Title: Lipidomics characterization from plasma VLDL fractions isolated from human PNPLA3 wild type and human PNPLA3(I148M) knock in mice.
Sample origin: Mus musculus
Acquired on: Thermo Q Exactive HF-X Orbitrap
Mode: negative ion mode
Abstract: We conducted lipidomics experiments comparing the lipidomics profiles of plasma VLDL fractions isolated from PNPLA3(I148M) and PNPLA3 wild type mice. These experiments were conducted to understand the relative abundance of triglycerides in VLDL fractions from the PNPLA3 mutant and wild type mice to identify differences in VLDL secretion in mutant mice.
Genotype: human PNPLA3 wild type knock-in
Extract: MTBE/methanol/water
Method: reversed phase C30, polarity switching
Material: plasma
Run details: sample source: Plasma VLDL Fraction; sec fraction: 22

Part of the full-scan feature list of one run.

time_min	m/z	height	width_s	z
10.53	230.041	7.0e4	29	-
10.53	249.214	6.6e4	11	-
10.55	287.098	5.5e4	10	-
10.56	224.965	1.4e5	16	-
10.56	456.898	6.2e4	11	-
10.58	248.937	1.5e5	19	-
10.58	249.964	7.5e4	10	-
10.58	325.184	7.0e4	19	-
10.59	236.930	1.1e5	12	-
10.59	746.555	9.1e4	6	-
10.59	642.807	6.9e4	21	-
10.59	590.898	5.6e4	10	-
10.62	208.073	8.5e4	43	-
10.62	848.546	7.3e4	8	-
10.62	472.936	5.4e4	9	-
10.63	357.065	6.1e4	12	-
10.65	280.090	7.3e4	11	-
10.66	224.961	1.3e5	16	-
10.66	243.060	1.1e5	9	-
10.66	376.068	6.9e4	20	-
10.68	688.958	6.4e4	9	-
10.71	357.115	6.6e4	7	-
10.72	224.966	1.3e5	20	-
10.72	500.907	7.9e4	15	-
10.74	248.937	1.4e5	8	-
10.74	294.954	1.0e5	9	-
10.74	301.526	6.3e4	6	-
10.74	735.582	6.2e4	7	-
10.75	362.942	6.6e4	19	-
10.75	456.898	5.6e4	22	-
10.77	250.981	7.9e4	23	-
10.77	727.601	6.5e4	17	-
10.80	838.949	1.0e5	94	-
10.80	253.145	6.1e4	30	-
10.80	486.952	5.8e4	7	-
10.81	229.008	5.7e4	13	-
10.83	249.964	1.3e5	5	-
10.83	658.820	7.5e4	28	-
10.83	602.853	6.3e4	9	-
10.83	357.064	6.1e4	6	-
10.87	248.730	1.2e5	5	-
10.87	550.881	7.7e4	24	-
10.90	249.010	1.5e5	28	-
10.90	250.160	1.0e5	38	-
10.90	247.795	9.4e4	30	-
10.90	362.876	7.4e4	6	-
10.90	814.601	6.6e4	24	-
10.91	378.919	2.0e5	66	-
10.91	446.907	1.6e5	19	-
10.91	452.923	1.5e5	12	-
10.91	393.943	8.0e4	5	-
10.91	346.997	7.0e4	26	-
10.91	280.090	6.0e4	5	-
10.93	582.909	8.8e4	17	-
10.93	367.135	6.6e4	17	-
10.93	396.891	5.8e4	11	-
10.94	248.827	9.0e4	24	-
10.94	267.068	8.2e4	19	-
10.96	845.590	7.0e4	12	-
10.96	236.930	6.7e4	11	-
10.99	245.989	7.9e4	10	-
10.99	824.546	6.8e4	9	-
11.00	243.060	9.8e4	45	-
11.03	248.937	1.7e5	13	-
11.03	249.964	8.0e4	7	-
11.03	353.955	7.8e4	22	-
11.03	376.068	7.8e4	9	-
11.05	231.049	6.5e4	8	-
11.05	590.898	5.5e4	12	-
11.06	726.646	1.2e5	82	-
11.06	242.177	9.6e4	46	-
11.06	634.881	6.3e4	5	-
11.08	550.881	6.9e4	4	-
11.09	472.936	8.7e4	11	-
11.11	262.990	8.4e4	34	-
11.11	466.945	7.5e4	19	-
11.11	362.876	6.6e4	7	-
11.11	638.812	5.7e4	11	-
11.12	346.997	8.1e4	22	-
11.12	362.942	6.2e4	16	-
11.14	384.949	1.1e5	72	-
11.14	249.964	7.4e4	7	-
11.14	304.915	6.6e4	10	-
11.17	727.600	6.8e4	17	-
11.17	458.894	6.2e4	7	-
11.18	542.855	5.2e4	10	-
11.19	249.214	9.8e4	14	-
11.19	284.943	5.9e4	5	-
11.19	369.103	5.8e4	11	-
11.19	301.526	5.7e4	13	-
11.21	249.964	1.3e5	4	-
11.21	500.907	7.8e4	17	-
11.22	733.552	1.0e5	9	-
11.22	311.169	9.2e4	39	-
11.24	224.962	1.5e5	20	-
11.24	439.416	5.9e4	7	-
11.25	250.981	1.0e5	29	-
11.27	244.114	1.1e5	12	-
11.27	367.135	7.1e4	10	-
11.27	315.082	7.0e4	7	-
11.27	640.811	6.6e4	11	-
11.28	801.550	1.1e5	18	-
11.28	245.989	7.8e4	15	-
11.30	253.145	7.8e4	14	-
11.30	316.961	5.9e4	5	-
11.30	357.064	5.8e4	13	-
11.31	550.945	8.1e4	12	-
11.31	325.184	8.1e4	6	-
11.31	353.955	7.9e4	7	-
11.33	850.562	2.2e5	10	-
11.33	249.175	6.8e4	8	-
11.34	249.964	1.2e5	6	-
11.34	343.124	1.0e5	76	-
11.34	267.068	7.4e4	13	-
11.34	616.871	5.4e4	9	-
11.36	814.602	8.5e4	12	-
11.37	224.965	1.4e5	11	-
11.37	851.565	1.1e5	12	-
11.37	330.112	8.5e4	27	-
11.39	602.852	6.1e4	13	-
11.40	247.795	8.8e4	18	-
11.42	249.214	1.3e5	11	-
11.42	249.964	1.1e5	33	-
11.42	642.807	7.8e4	31	-
11.42	230.042	7.1e4	34	-
11.43	248.730	1.4e5	13	-
11.43	362.876	6.2e4	7	-
11.45	249.010	1.5e5	12	-
11.46	824.546	1.4e5	12	-
11.46	857.519	1.4e5	4	-
11.46	550.945	8.2e4	5	-
11.49	248.937	1.6e5	7	-
11.49	376.068	7.2e4	27	-
11.49	616.871	6.7e4	11	-
11.49	840.946	6.1e4	9	-
11.49	235.919	5.3e4	7	-
11.50	825.549	8.5e4	7	-
11.50	439.416	5.4e4	10	-
11.52	249.052	1.8e5	5	-
11.52	280.090	9.7e4	4	-
11.52	552.943	8.2e4	24	-
11.52	582.881	6.7e4	5	-
11.53	249.119	1.1e5	60	-
11.53	455.411	6.1e4	6	-
11.55	610.843	6.6e4	14	-
11.55	317.097	6.2e4	10	-
11.55	534.931	6.0e4	12	-
11.56	756.945	7.6e4	17	-
11.56	212.965	7.6e4	57	-
11.56	658.819	7.1e4	13	-
11.56	200.919	6.0e4	5	-
11.56	284.943	5.7e4	7	-
11.58	301.526	7.5e4	12	-
11.58	231.048	6.6e4	25	-
11.58	443.151	6.2e4	6	-
11.59	249.010	1.2e5	5	-
11.59	299.098	8.5e4	104	-
11.59	278.111	7.1e4	9	-
11.59	540.924	6.0e4	7	-
11.62	357.064	7.7e4	8	-
11.64	652.829	9.1e4	57	-
11.65	814.603	5.9e4	11	-
11.68	247.795	9.4e4	33	-
11.68	249.214	7.6e4	7	-
11.68	259.936	7.6e4	13	-
11.70	325.184	1.0e5	10	-
11.70	735.582	7.7e4	22	-
11.71	582.882	5.2e4	7	-
11.73	242.177	9.8e4	35	-
11.73	372.128	6.5e4	4	-
11.74	642.808	8.5e4	20	-
11.75	245.989	7.7e4	17	-
11.77	514.894	9.4e4	112	-
11.81	248.932	1.1e5	6	-
11.81	483.443	6.3e4	13	-
11.84	357.117	5.5e4	5	-
11.86	353.955	7.6e4	4	-
11.86	301.526	5.8e4	9	-
11.89	616.871	6.9e4	27	-
11.90	582.882	6.9e4	12	-
11.90	403.093	6.6e4	19	-
11.92	248.829	1.2e5	71	-
11.92	249.964	1.1e5	15	-
11.92	801.550	7.7e4	11	-
11.92	346.997	5.9e4	14	-
11.93	788.546	7.0e4	4	-
11.95	634.881	6.3e4	9	-
11.95	294.954	6.0e4	9	-
11.96	362.942	5.8e4	5	-
11.98	376.068	6.9e4	12	-
11.99	652.829	9.4e4	32	-
11.99	843.594	9.2e4	14	-
11.99	384.949	8.9e4	42	-
11.99	638.814	5.7e4	9	-
12.00	800.547	1.4e5	11	-
12.00	582.909	1.1e5	24	-
12.02	224.962	1.2e5	8	-
12.02	250.160	9.6e4	82	-
12.03	747.613	1.8e5	28	-
12.03	236.930	1.1e5	62	-
12.05	230.041	8.1e4	41	-
12.06	721.587	1.3e5	28	-
12.09	656.823	1.1e5	22	-
12.09	610.843	9.6e4	18	-
12.09	294.954	8.2e4	10	-
12.11	249.964	1.6e5	11	-
12.11	212.965	6.6e4	16	-
12.12	574.885	1.6e5	22	-
12.12	590.898	9.6e4	12	-
12.12	699.619	7.4e4	16	-
12.14	299.919	1.4e5	6	-
12.14	250.981	1.0e5	30	-
12.14	550.945	9.6e4	15	-
12.14	624.859	9.5e4	22	-
12.14	362.876	8.2e4	9	-
12.14	642.808	7.9e4	17	-
12.14	815.556	7.2e4	9	-
12.14	840.947	6.3e4	18	-
12.14	346.997	6.3e4	7	-
12.15	243.060	1.0e5	8	-
12.15	640.810	9.6e4	47	-
12.15	212.641	6.8e4	6	-
12.15	634.883	6.8e4	6	-
12.16	814.603	9.6e4	8	-
12.16	986.537	9.4e4	4	-
12.16	552.943	8.1e4	15	-
12.16	658.820	7.7e4	23	-
12.18	756.946	1.1e5	27	-
12.18	212.646	7.0e4	4	-
12.18	638.813	6.9e4	10	-
12.18	576.883	6.2e4	19	-
12.19	918.550	1.9e5	11	1
12.19	753.543	8.2e4	9	-
12.19	218.078	6.7e4	5	-
12.19	548.948	5.9e4	7	-
12.21	249.118	9.9e4	20	-
12.21	397.369	7.4e4	17	-
12.21	481.463	6.6e4	6	-
12.21	353.955	5.5e4	6	-
12.22	224.966	1.4e5	30	-
12.24	542.830	1.5e5	16	-
12.24	290.120	8.0e4	16	-
12.24	303.914	6.0e4	15	-
12.25	519.919	2.0e5	14	-
12.25	720.591	1.7e5	32	-
12.25	426.931	1.1e5	10	-
12.25	430.070	7.0e4	10	-
12.27	470.913	2.2e5	14	-
12.27	566.893	2.1e5	15	-
12.27	576.817	1.2e5	14	-
12.27	812.629	1.1e5	25	-
12.27	488.862	1.0e5	16	-
12.27	315.082	8.7e4	51	-
12.27	572.799	6.4e4	6	-
12.27	204.970	6.2e4	8	-
12.28	480.961	2.2e5	15	-
12.28	504.876	2.1e5	15	-
12.28	253.145	1.5e5	17	-
12.28	462.889	1.4e5	13	-
12.28	526.817	1.4e5	15	-
12.28	794.952	1.1e5	18	-
12.28	620.799	1.1e5	14	-
12.28	467.448	1.0e5	32	2
12.28	622.797	1.0e5	14	-
12.28	262.990	9.5e4	43	-
12.28	501.910	9.4e4	12	-
12.28	229.037	8.2e4	4	-
12.28	346.998	7.6e4	35	-
12.28	229.051	7.4e4	3	-
12.28	221.154	7.3e4	12	-
12.28	624.794	6.3e4	12	-
12.28	450.994	6.3e4	5	-
12.30	530.935	1.6e5	15	-
12.30	918.615	1.5e5	5	-
12.30	701.585	1.1e5	21	-
12.30	344.091	1.1e5	17	-
12.30	427.157	1.0e5	16	-
12.30	468.916	9.3e4	12	-
12.30	400.885	8.3e4	8	-
12.30	562.898	7.6e4	11	-
12.30	583.530	7.0e4	17	-
12.30	200.919	5.5e4	25	-
12.30	203.060	5.3e4	8	-
12.31	299.098	2.2e5	12	-
12.31	458.956	2.1e5	9	-
12.31	508.869	2.1e5	15	-
12.31	427.972	1.7e5	16	-
12.31	474.933	1.2e5	16	-
12.31	249.015	1.1e5	3	-
12.31	507.876	8.9e4	12	-
12.31	510.891	8.2e4	14	-
12.33	359.108	2.1e5	26	-
12.33	413.091	2.0e5	11	-
12.33	355.087	1.8e5	9	-
12.33	553.881	1.7e5	18	-
12.33	424.934	1.5e5	14	-
12.33	499.436	1.5e5	16	-
12.33	496.850	1.5e5	14	-
12.33	358.086	1.3e5	29	-
12.33	455.152	1.3e5	23	-
12.33	722.619	1.2e5	10	1
12.33	538.837	1.2e5	16	-
12.33	414.125	1.1e5	15	-
12.33	372.127	1.1e5	38	-
12.33	524.820	1.1e5	12	-
12.33	711.654	9.9e4	22	-
12.33	690.956	9.9e4	29	-
12.33	544.827	9.8e4	15	-
12.33	400.109	7.5e4	18	-
12.33	239.067	7.3e4	12	-
12.33	438.950	6.6e4	15	-
12.34	367.135	2.1e5	9	-
12.34	540.833	1.5e5	15	-
12.34	474.908	1.5e5	16	-
12.34	287.069	1.4e5	11	-
12.34	443.151	1.4e5	19	-
12.34	300.082	1.3e5	43	-
12.34	528.814	1.3e5	15	-
12.34	558.869	1.2e5	14	-
12.34	592.830	1.1e5	14	-
12.34	236.106	1.1e5	15	-
12.34	517.030	9.9e4	6	-
12.34	735.583	9.5e4	22	-
12.34	386.130	9.3e4	19	-
12.34	541.862	9.0e4	15	-
12.34	329.159	8.3e4	6	-
12.34	794.633	8.1e4	6	-
12.34	536.842	8.0e4	8	-
12.34	314.109	7.0e4	10	-
12.34	568.830	6.8e4	11	-
12.34	459.898	5.9e4	11	-
12.36	532.932	1.9e5	15	-
12.36	568.892	1.7e5	21	-
12.36	238.008	1.5e5	14	-
12.36	770.962	1.3e5	19	-
12.36	434.981	1.2e5	14	-
12.36	428.102	1.0e5	26	-
12.36	598.857	9.5e4	17	-
12.36	772.959	9.0e4	18	-
12.36	365.135	7.3e4	5	-
12.36	428.964	7.2e4	9	-
12.36	550.860	6.9e4	7	-
12.36	515.926	6.9e4	4	-
12.36	481.464	6.8e4	16	-
12.37	249.009	1.9e5	5	-
12.37	517.922	1.7e5	15	-
12.37	454.901	1.2e5	15	-
12.37	844.949	1.2e5	23	-
12.37	600.854	1.2e5	14	-
12.37	876.524	1.0e5	8	-
12.37	510.866	1.0e5	14	-
12.37	582.844	9.3e4	11	-
12.37	727.602	8.2e4	18	-
12.37	397.369	8.1e4	14	-
12.37	209.154	7.8e4	26	-
12.38	590.833	2.2e5	15	-
12.38	534.867	2.2e5	15	-
12.38	527.467	1.9e5	16	1
12.38	574.820	1.9e5	19	-
12.38	570.825	1.6e5	14	-
12.38	564.896	1.6e5	15	-
12.38	551.884	1.3e5	14	-
12.38	507.901	1.2e5	15	-
12.38	555.499	1.1e5	17	-
12.38	436.978	9.9e4	15	-
12.38	242.177	9.6e4	57	-
12.38	537.867	9.1e4	14	-
12.38	530.811	8.2e4	13	-
12.38	476.905	8.0e4	10	-
12.38	407.169	7.9e4	12	-
12.38	702.589	7.0e4	12	-
12.40	472.911	2.1e5	16	-
12.40	208.073	1.4e5	7	-
12.40	534.930	1.3e5	19	-
12.40	471.943	1.3e5	18	-
12.40	422.937	1.1e5	15	-
12.40	496.974	1.0e5	13	-
12.40	488.949	9.6e4	13	-
12.40	299.919	7.2e4	8	-
12.41	436.952	9.4e4	13	-
12.41	502.882	8.0e4	15	-
12.43	455.411	1.2e5	27	-
12.43	453.432	1.0e5	25	-
12.43	411.385	8.7e4	26	-
12.45	726.645	1.1e5	57	-
12.45	576.883	8.9e4	59	-
12.45	231.049	6.1e4	5	-
12.46	776.546	1.6e5	13	1
12.46	218.078	7.7e4	12	-
12.47	249.964	1.5e5	5	-
12.47	236.930	8.3e4	9	-
12.49	284.943	8.4e4	10	-
12.50	278.111	8.7e4	31	-
12.50	325.185	8.4e4	9	-
12.52	313.047	5.5e4	9	-
12.54	249.964	1.3e5	3	-
12.55	895.553	1.6e5	10	1
12.55	634.881	1.0e5	5	-
12.55	249.120	8.7e4	6	-
12.55	789.529	6.6e4	6	-
